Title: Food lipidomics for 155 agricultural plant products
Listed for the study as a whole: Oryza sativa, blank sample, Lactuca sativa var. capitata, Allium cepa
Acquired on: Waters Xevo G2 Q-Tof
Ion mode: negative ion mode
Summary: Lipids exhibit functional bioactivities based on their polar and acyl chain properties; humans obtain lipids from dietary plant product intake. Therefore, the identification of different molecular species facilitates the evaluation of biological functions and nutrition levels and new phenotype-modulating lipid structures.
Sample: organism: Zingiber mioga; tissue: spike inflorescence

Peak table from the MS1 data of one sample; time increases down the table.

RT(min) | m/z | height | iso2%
2.87 | 637.4446 | 1.2e3 | -
2.88 | 673.4237 | 1.9e3 | -
2.88 | 782.4959 | 1.6e3 | -
2.88 | 637.4506 | 1.2e3 | -
2.89 | 255.2327 | 3.7e3 | -
2.89 | 683.4550 | 2.3e3 | -
2.89 | 684.4507 | 2.0e3 | 26
2.89 | 674.4471 | 1.3e3 | -
2.89 | 176.8424 | 1.2e3 | -
2.90 | 334.2147 | 1.6e3 | -
2.90 | 630.4140 | 1.3e3 | -
2.96 | 733.4464 | 1.2e3 | -
2.97 | 749.5175 | 2.7e3 | -
2.98 | 748.5138 | 5.5e3 | -
2.98 | 811.5122 | 1.2e3 | -
2.99 | 281.2501 | 3.3e3 | -
3.01 | 180.8407 | 1.5e3 | -
3.01 | 109.0421 | 1.3e3 | -
3.02 | 176.8449 | 1.4e3 | -
3.02 | 849.5018 | 1.2e3 | -
3.03 | 651.4237 | 1.7e3 | -
3.03 | 507.3825 | 2.0e3 | -
3.05 | 651.4328 | 1.6e3 | -
3.05 | 652.4277 | 1.5e3 | -
3.06 | 616.4341 | 2.1e3 | -
3.06 | 651.4197 | 1.9e3 | -
3.06 | 396.2898 | 1.9e3 | -
3.06 | 725.4790 | 1.4e3 | 35
3.06 | 698.4516 | 1.3e3 | -
3.08 | 662.4848 | 1.4e3 | -
3.10 | 318.2162 | 1.7e3 | -
3.10 | 725.4702 | 1.3e3 | -
3.10 | 699.4469 | 1.3e3 | -
3.14 | 593.4094 | 1.8e3 | -
3.15 | 176.8428 | 1.4e3 | -
3.15 | 734.4734 | 2.1e3 | -
3.16 | 100.9337 | 2.6e3 | -
3.17 | 619.4215 | 4.0e3 | 15
3.17 | 609.3964 | 1.2e3 | -
3.18 | 507.3844 | 6.2e3 | -
